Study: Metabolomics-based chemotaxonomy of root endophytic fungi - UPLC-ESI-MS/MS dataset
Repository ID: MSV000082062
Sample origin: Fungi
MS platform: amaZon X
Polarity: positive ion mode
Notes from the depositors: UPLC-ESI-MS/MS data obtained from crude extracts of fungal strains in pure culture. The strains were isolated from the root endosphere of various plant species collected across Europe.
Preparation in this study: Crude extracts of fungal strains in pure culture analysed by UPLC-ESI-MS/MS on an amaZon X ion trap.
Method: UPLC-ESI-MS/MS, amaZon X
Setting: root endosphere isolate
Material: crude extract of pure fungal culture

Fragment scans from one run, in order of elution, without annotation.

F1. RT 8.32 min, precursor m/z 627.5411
[271.8703,16.0]
[337.9034,19.4]
[338.0839,19.7]
[356.2005,13.3]
[397.1784,15.8]
[424.8657,12.6]
[469.0219,14.6]
[571.1784,13.0]
[582.2748,49.9]
[583.2474,17.3]
[608.3243,30.8]
[609.2153,23.8]
[610.1317,100.0]
[611.2476,34.7]

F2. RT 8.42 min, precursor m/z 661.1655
[310.0529,7.9]
[313.0272,37.5]
[314.1176,17.1]
[355.8683,13.3]
[406.9287,11.7]
[502.1502,23.3]
[543.0839,7.9]
[597.1470,21.2]
[599.2406,34.0]
[619.1470,8.5]
[625.1089,13.2]
[642.2714,8.4]
[643.2661,100.0]
[644.1215,49.4]

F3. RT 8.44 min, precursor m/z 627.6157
[273.9463,19.3]
[274.9823,38.6]
[291.9680,42.7]
[310.0540,14.8]
[338.0240,28.8]
[356.0711,12.2]
[496.1225,22.2]
[524.1143,13.7]
[582.2150,13.8]
[585.2633,14.6]
[601.2267,27.7]
[610.2020,40.8]
[611.2372,100.0]
[612.2119,70.8]

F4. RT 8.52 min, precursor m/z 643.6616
[287.9290,11.4]
[305.9429,12.2]
[338.0758,6.3]
[482.1378,4.4]
[494.1119,9.7]
[599.2500,26.8]
[600.2140,10.3]
[615.2178,4.6]
[625.2507,100.0]
[626.2051,39.6]
[627.1862,4.2]

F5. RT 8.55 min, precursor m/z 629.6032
[256.9033,13.1]
[273.9628,23.3]
[274.9021,52.1]
[291.9293,43.1]
[310.0754,14.1]
[338.0484,23.6]
[338.9184,10.4]
[425.0264,19.5]
[496.1524,13.3]
[524.2075,24.3]
[601.1671,13.2]
[611.2334,85.6]
[612.2057,100.0]
[613.2511,22.3]

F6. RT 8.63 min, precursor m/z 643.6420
[287.9578,11.1]
[305.9457,10.0]
[313.0668,8.0]
[338.0855,5.5]
[482.1158,4.8]
[494.1457,6.2]
[599.2645,27.2]
[600.2378,9.7]
[625.2414,100.0]
[626.2137,34.0]
[627.1923,4.3]

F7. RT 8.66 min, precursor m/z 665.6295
[327.9509,11.3]
[332.1729,5.9]
[334.8788,8.1]
[359.9580,16.7]
[443.0163,7.3]
[504.0961,9.4]
[516.1484,24.9]
[517.1138,7.0]
[534.1446,100.0]
[535.1766,28.3]
[560.1650,14.9]
[621.2397,19.4]
[622.2764,5.4]
[647.1962,6.3]

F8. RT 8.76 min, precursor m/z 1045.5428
[365.9620,7.4]
[383.9561,75.1]
[384.9402,14.5]
[385.9731,12.5]
[696.2980,12.4]
[713.2380,9.3]
[713.5845,10.1]
[714.2438,51.3]
[714.7597,9.1]
[715.2905,100.0]
[716.3176,29.3]
[825.9954,9.4]
[826.3711,7.9]
[1026.2893,12.0]

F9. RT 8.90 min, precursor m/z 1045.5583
[339.9875,6.7]
[365.9718,8.0]
[383.9378,100.0]
[384.9293,20.8]
[385.9669,9.3]
[696.2788,12.6]
[697.3303,8.2]
[712.3752,6.4]
[713.3525,15.9]
[714.2263,70.4]
[715.2560,89.4]
[716.2918,27.4]
[826.0534,11.1]
[1026.4451,11.1]

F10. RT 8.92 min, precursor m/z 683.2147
[351.9069,86.1]
[353.0659,100.0]
[353.9230,13.5]
[359.0845,14.3]
[371.3916,20.0]
[376.9371,18.3]
[386.9593,17.8]
[403.8659,17.7]
[498.2475,16.7]
[635.1794,18.4]
[663.4022,26.0]
[664.3134,28.8]
[665.2687,18.8]
[666.2661,11.9]

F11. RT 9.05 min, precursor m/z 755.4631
[339.8706,12.8]
[383.8857,72.7]
[384.9175,19.9]
[385.9968,11.7]
[652.2447,11.8]
[653.2724,7.5]
[670.3462,9.2]
[713.1093,18.4]
[713.4171,24.0]
[713.6718,33.5]
[714.2288,100.0]
[714.9785,46.5]
[715.2621,27.7]
[733.2601,8.4]

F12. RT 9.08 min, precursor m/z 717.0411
[315.8028,48.4]
[338.8970,50.8]
[349.0130,71.0]
[366.8989,84.1]
[388.9249,59.5]
[434.9281,60.4]
[482.9592,44.2]
[576.4630,43.6]
[582.9838,100.0]
[653.2534,59.6]
[669.1485,51.8]
[694.4597,65.0]
[697.0370,73.0]
[697.3121,94.5]
